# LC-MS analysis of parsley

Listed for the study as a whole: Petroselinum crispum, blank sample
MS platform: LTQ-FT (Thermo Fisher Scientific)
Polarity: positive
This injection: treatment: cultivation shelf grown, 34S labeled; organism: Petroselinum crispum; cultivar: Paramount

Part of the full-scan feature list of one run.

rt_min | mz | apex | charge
81.98 | 1250.4058 | 1.5e4 | -
82.05 | 702.3551 | 2.8e4 | -
82.18 | 674.4498 | 2.3e4 | -
82.18 | 704.3620 | 1.6e4 | -
82.25 | 482.3237 | 1.4e5 | 1
82.25 | 666.4837 | 3.7e4 | -
82.25 | 465.2108 | 1.6e4 | -
82.32 | 956.3486 | 1.2e5 | 1
82.32 | 633.4240 | 4.3e4 | -
82.32 | 801.2548 | 2.7e4 | -
82.38 | 828.4230 | 3.2e4 | -
82.38 | 518.0948 | 1.9e4 | -
82.44 | 288.1225 | 5.8e4 | -
82.44 | 318.2053 | 3.0e4 | -
82.44 | 381.2431 | 2.1e4 | -
82.44 | 519.5830 | 1.7e4 | -
82.44 | 472.3645 | 1.3e4 | -
82.49 | 560.1569 | 4.8e4 | -
82.49 | 309.0517 | 2.9e4 | -
82.55 | 805.4708 | 5.7e4 | -
82.55 | 614.7397 | 3.8e4 | -
82.55 | 1120.6159 | 3.7e4 | -
82.55 | 561.1953 | 3.6e4 | -
82.62 | 341.2502 | 7.4e4 | 1
82.62 | 562.9521 | 4.8e4 | -
82.62 | 747.0941 | 4.3e4 | -
82.62 | 516.9758 | 3.8e4 | -
82.62 | 677.0207 | 3.6e4 | -
82.62 | 775.4650 | 3.1e4 | -
82.62 | 563.8334 | 2.9e4 | -
82.62 | 518.4640 | 2.9e4 | -
82.62 | 364.0599 | 2.7e4 | -
82.71 | 685.5312 | 1.1e5 | -
82.71 | 194.0935 | 6.9e4 | -
82.71 | 179.0701 | 5.3e4 | -
82.71 | 343.2653 | 4.9e4 | -
82.71 | 562.0728 | 4.3e4 | -
82.71 | 959.6814 | 4.1e4 | -
82.71 | 651.1483 | 3.7e4 | -
82.71 | 223.0963 | 3.6e4 | -
82.71 | 328.2738 | 2.5e4 | -
82.78 | 356.2216 | 9.2e4 | -
82.78 | 234.1119 | 5.2e4 | -
82.78 | 750.2025 | 4.1e4 | -
82.78 | 612.6469 | 3.9e4 | -
82.78 | 341.2217 | 3.5e4 | -
82.78 | 565.1554 | 3.1e4 | -
82.78 | 554.5101 | 2.1e4 | -
82.78 | 345.2815 | 1.9e4 | -
82.85 | 322.2371 | 1.4e5 | 1
82.85 | 517.7185 | 5.1e4 | -
82.85 | 433.2359 | 4.6e4 | -
82.85 | 651.1559 | 3.3e4 | -
82.85 | 610.5678 | 2.5e4 | -
82.85 | 575.5024 | 1.8e4 | -
82.85 | 345.2524 | 1.6e4 | -
82.93 | 832.6235 | 1.4e5 | 1
82.93 | 537.3322 | 4.2e4 | -
82.93 | 293.2110 | 3.4e4 | -
83.00 | 824.4140 | 1.7e5 | 1
83.00 | 598.3165 | 1.1e5 | -
83.00 | 520.2604 | 2.0e4 | -
83.09 | 241.1586 | 1.6e5 | -
83.09 | 245.1534 | 5.4e4 | -
83.09 | 967.4114 | 3.7e4 | -
83.09 | 304.2262 | 2.8e4 | -
83.09 | 518.0940 | 1.6e4 | -
83.09 | 521.2795 | 1.5e4 | -
83.18 | 542.3207 | 4.9e4 | -
83.18 | 520.2141 | 2.6e4 | -
83.18 | 521.2160 | 2.1e4 | -
83.26 | 398.2535 | 4.4e4 | -
83.26 | 331.2376 | 4.3e4 | -
83.26 | 419.1843 | 3.2e4 | -
83.26 | 285.1485 | 2.6e4 | -
83.26 | 508.3395 | 2.6e4 | -
83.31 | 344.2216 | 1.0e5 | 1
83.31 | 243.1738 | 6.5e4 | -
83.31 | 303.1954 | 6.2e4 | -
83.31 | 284.2007 | 4.3e4 | -
83.31 | 326.2116 | 3.7e4 | -
83.36 | 382.1841 | 2.4e4 | -
83.36 | 302.2112 | 2.3e4 | -
83.36 | 381.2443 | 1.9e4 | -
83.36 | 512.2114 | 1.6e4 | -
83.43 | 318.2061 | 3.0e4 | -
83.43 | 469.1686 | 2.2e4 | -
83.43 | 359.2324 | 2.0e4 | -
83.43 | 1124.1068 | 2.0e4 | -
83.51 | 478.7460 | 3.7e4 | -
83.51 | 973.6188 | 3.2e4 | -
83.51 | 635.4414 | 3.2e4 | -
83.58 | 503.1684 | 7.4e4 | -
83.58 | 552.2496 | 1.8e4 | -
83.65 | 329.2218 | 1.4e5 | 1
83.73 | 907.5764 | 1.3e5 | -
83.73 | 902.5525 | 7.3e4 | 1
83.73 | 313.2733 | 5.6e4 | -
83.73 | 436.2807 | 1.7e4 | -
83.88 | 747.4682 | 6.9e4 | 1
83.88 | 181.1334 | 2.9e4 | -
83.88 | 397.2190 | 1.3e4 | -
84.04 | 775.4627 | 7.0e4 | -
84.04 | 478.2069 | 2.6e4 | -
84.13 | 680.4993 | 4.4e4 | -
84.13 | 343.2265 | 4.3e4 | -
84.21 | 970.5411 | 8.0e4 | 1
84.29 | 492.2576 | 3.3e4 | -
84.29 | 418.2224 | 1.6e4 | -
84.35 | 360.2159 | 2.0e4 | -
84.41 | 625.2062 | 1.1e5 | 1
84.41 | 519.5907 | 1.6e4 | -
84.48 | 619.4468 | 2.7e4 | -
84.48 | 866.5332 | 2.6e4 | 1
84.48 | 928.5625 | 2.0e4 | -
84.53 | 480.3077 | 1.4e5 | 1
84.59 | 962.2377 | 2.2e4 | -
84.64 | 465.2106 | 1.5e4 | -
84.72 | 431.2551 | 4.4e4 | 1
84.72 | 775.5289 | 1.6e4 | -
84.79 | 466.2922 | 5.1e4 | -
84.79 | 534.3580 | 3.0e4 | -
84.79 | 301.1073 | 2.2e4 | -
84.79 | 761.5528 | 1.9e4 | -
84.86 | 897.5225 | 8.9e4 | 1
84.86 | 747.4698 | 6.3e4 | 1
84.86 | 688.4900 | 2.4e4 | -
84.86 | 919.5067 | 2.0e4 | -
84.94 | 935.4794 | 1.6e4 | -
84.99 | 771.4812 | 6.6e4 | 1
84.99 | 245.1898 | 6.2e4 | -
84.99 | 645.4354 | 5.9e4 | -
84.99 | 263.2001 | 5.1e4 | -
85.04 | 323.2214 | 2.8e4 | -
85.04 | 498.3775 | 2.8e4 | -
85.04 | 487.2206 | 2.5e4 | -
85.04 | 363.2637 | 2.2e4 | -
85.04 | 826.4071 | 2.1e4 | -
85.04 | 561.2010 | 2.0e4 | -
85.07 | 813.4782 | 3.9e4 | -
85.07 | 1104.7850 | 3.5e4 | -
85.07 | 967.4166 | 3.1e4 | -
85.13 | 243.1125 | 2.2e4 | -
85.18 | 359.2321 | 6.6e4 | -
85.18 | 284.2007 | 5.5e4 | -
85.18 | 1047.1786 | 4.5e4 | -
85.18 | 471.2474 | 4.0e4 | -
85.18 | 707.4505 | 4.0e4 | -
85.18 | 964.8275 | 3.9e4 | -
85.18 | 562.0720 | 3.4e4 | -
85.18 | 562.9521 | 3.2e4 | -
85.18 | 677.0179 | 3.0e4 | -
85.18 | 612.6457 | 2.6e4 | -
85.18 | 563.8357 | 2.4e4 | -
85.18 | 342.2307 | 2.1e4 | -
85.18 | 480.4936 | 1.9e4 | -
85.26 | 1103.7805 | 5.0e4 | -
85.26 | 619.4472 | 3.3e4 | -
85.26 | 343.2924 | 1.5e4 | -
85.33 | 655.5204 | 3.0e4 | -
85.33 | 257.1532 | 2.6e4 | -
85.41 | 549.3324 | 2.7e4 | -
85.41 | 417.2374 | 1.8e4 | -
85.41 | 935.4663 | 1.3e4 | -
85.51 | 489.3714 | 3.5e4 | -
85.51 | 675.4424 | 2.8e4 | -
85.51 | 395.2581 | 2.5e4 | -
85.51 | 775.5226 | 1.7e4 | -
85.51 | 810.4019 | 1.7e4 | -
85.51 | 575.4992 | 1.3e4 | -
85.56 | 451.2842 | 1.5e5 | 1
85.56 | 207.1014 | 5.7e4 | -
85.56 | 286.2163 | 4.3e4 | -
85.56 | 403.2227 | 2.5e4 | -
85.56 | 161.0593 | 2.2e4 | -
85.63 | 433.2733 | 4.7e4 | -
85.63 | 176.0830 | 3.5e4 | -
85.63 | 552.2578 | 2.0e4 | -
85.70 | 499.3255 | 1.2e5 | 1
85.70 | 555.2923 | 3.7e4 | -
85.70 | 503.1836 | 2.2e4 | -
85.76 | 517.3369 | 1.0e5 | 1
85.76 | 539.3176 | 7.6e4 | -
85.76 | 355.2840 | 7.4e4 | -
85.82 | 817.4339 | 5.0e4 | -
85.82 | 560.3183 | 4.2e4 | -
85.88 | 517.7180 | 6.7e4 | -
85.88 | 761.5483 | 6.4e4 | 1
85.88 | 562.9503 | 6.2e4 | -
85.88 | 499.6301 | 4.8e4 | -
85.88 | 610.5673 | 3.7e4 | -
85.88 | 651.1492 | 2.7e4 | -
85.94 | 618.2319 | 1.6e5 | 1
85.94 | 614.3180 | 1.1e5 | -
85.94 | 339.0625 | 9.8e4 | -
85.94 | 259.0481 | 8.9e4 | -
85.94 | 750.2055 | 8.3e4 | -
85.94 | 346.1644 | 7.1e4 | -
85.94 | 614.7425 | 7.0e4 | -
85.94 | 561.1951 | 7.0e4 | -
